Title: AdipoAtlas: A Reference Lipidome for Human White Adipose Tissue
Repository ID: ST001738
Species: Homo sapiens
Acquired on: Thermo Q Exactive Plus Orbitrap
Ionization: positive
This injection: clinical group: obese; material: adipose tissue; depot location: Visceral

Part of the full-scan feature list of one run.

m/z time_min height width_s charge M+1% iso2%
223.064 3.60 5.2e5 7 - - -
175.098 3.61 1.2e6 7 - - -
188.093 3.61 6.8e5 25 - - -
200.093 3.61 5.5e5 8 - - -
173.082 3.61 4.8e5 8 - - -
736.433 3.62 1.0e6 5 1 39 -
741.388 3.62 8.4e5 4 - - -
517.412 3.62 7.4e5 3 1 37 -
657.367 3.63 1.1e6 4 1 32 8
673.341 3.63 6.0e5 4 1 34 -
652.412 3.64 2.2e6 5 1 27 6
268.999 3.65 4.8e5 3 - - -
165.114 3.66 2.6e6 12 - - -
335.223 3.66 1.6e6 6 2 34 -
326.709 3.66 8.6e5 6 2 28 -
222.055 3.66 5.1e5 5 - - -
151.098 3.67 3.5e6 5 - - -
165.051 3.67 3.1e6 13 1 8 14
183.062 3.67 2.1e6 12 1 6 15
211.012 3.67 1.8e6 8 - - -
228.232 3.67 1.1e6 6 1 14 -
158.154 3.67 8.6e5 16 - - -
203.996 3.67 6.0e5 11 - - -
219.135 3.67 5.3e5 12 - - -
164.093 3.70 5.7e5 7 - - -
175.985 3.71 2.5e6 16 - - -
158.973 3.71 2.0e6 8 - - -
201.072 3.71 1.1e6 11 1 15 15
176.023 3.71 1.1e6 10 - - -
217.050 3.71 6.6e5 11 - - -
176.983 3.71 6.5e5 11 - - -
162.969 3.71 5.2e5 11 - - -
475.326 3.73 2.6e6 4 1 26 -
696.437 3.73 1.2e6 9 1 33 -
453.344 3.74 2.2e6 11 1 25 -
388.394 3.74 6.0e5 4 1 26 -
298.347 3.75 1.5e6 4 1 25 -
631.414 3.75 9.8e5 14 2 63 -
186.995 3.75 9.1e5 13 - - -
268.998 3.75 6.0e5 4 - - -
202.975 3.75 5.4e5 8 - - -
151.098 3.76 3.5e6 8 - - -
167.093 3.76 1.1e6 20 - - -
653.427 3.76 9.2e5 15 2 64 -
219.174 3.76 8.8e5 7 1 14 -
356.389 3.78 1.8e6 5 1 22 -
780.459 3.78 1.1e6 9 - - -
806.606 3.78 5.8e5 8 1 51 27
478.322 3.79 2.6e6 3 1 35 -
158.973 3.79 1.8e6 6 - - -
211.012 3.79 1.7e6 6 1 5 -
449.222 3.79 1.5e6 3 1 18 -
399.748 3.79 1.1e6 11 - - -
367.208 3.79 1.1e6 13 1 14 -
427.240 3.79 8.7e5 11 1 19 -
222.055 3.79 5.8e5 2 - - -
171.149 3.79 5.2e5 16 - - -
201.997 3.79 4.6e5 13 - - -
307.294 3.80 5.9e5 5 - - -
306.290 3.82 3.0e6 5 - - -
221.170 3.82 1.0e6 7 - - -
772.525 3.83 2.0e6 4 1 48 -
701.393 3.83 1.0e6 7 - - -
785.414 3.83 8.2e5 7 1 39 -
164.921 3.83 7.4e5 3 - - -
717.367 3.83 7.2e5 6 - - -
801.388 3.83 7.0e5 5 - - -
788.491 3.83 4.5e5 6 - - -
153.114 3.85 3.4e6 7 - - -
165.114 3.85 2.3e6 5 - - -
779.578 3.85 2.3e6 8 - - -
270.316 3.85 7.1e5 4 - - -
161.082 3.87 1.7e6 7 - - -
200.093 3.87 4.9e5 5 - - -
173.082 3.87 4.8e5 5 - - -
780.591 3.89 2.3e6 8 1 49 -
230.248 3.89 1.2e6 4 1 13 -
300.290 3.89 1.1e6 19 1 21 -
762.543 3.89 4.6e5 8 - - -
746.509 3.90 2.1e6 3 1 51 -
165.114 3.94 2.0e6 3 - - -
399.748 3.94 1.6e6 3 - - -
736.527 3.94 4.8e5 4 1 52 -
778.574 3.95 3.3e6 3 1 44 -
774.541 3.95 2.5e6 2 1 51 -
776.559 3.95 2.2e6 2 1 53 -
186.995 3.95 2.1e6 3 - - -
696.437 3.95 2.0e6 2 1 25 6
780.591 3.95 1.9e6 2 1 56 -
792.554 3.95 1.7e6 2 1 54 -
772.525 3.95 1.6e6 2 1 53 -
701.393 3.95 1.4e6 3 - - -
202.975 3.95 1.3e6 3 - - -
780.459 3.95 1.3e6 2 1 40 -
755.580 3.95 1.3e6 3 - - -
785.414 3.95 1.2e6 3 - - -
790.537 3.95 1.2e6 2 1 60 -
764.522 3.95 1.1e6 3 1 46 -
794.570 3.95 9.7e5 2 1 59 -
653.427 3.95 9.5e5 2 2 68 -
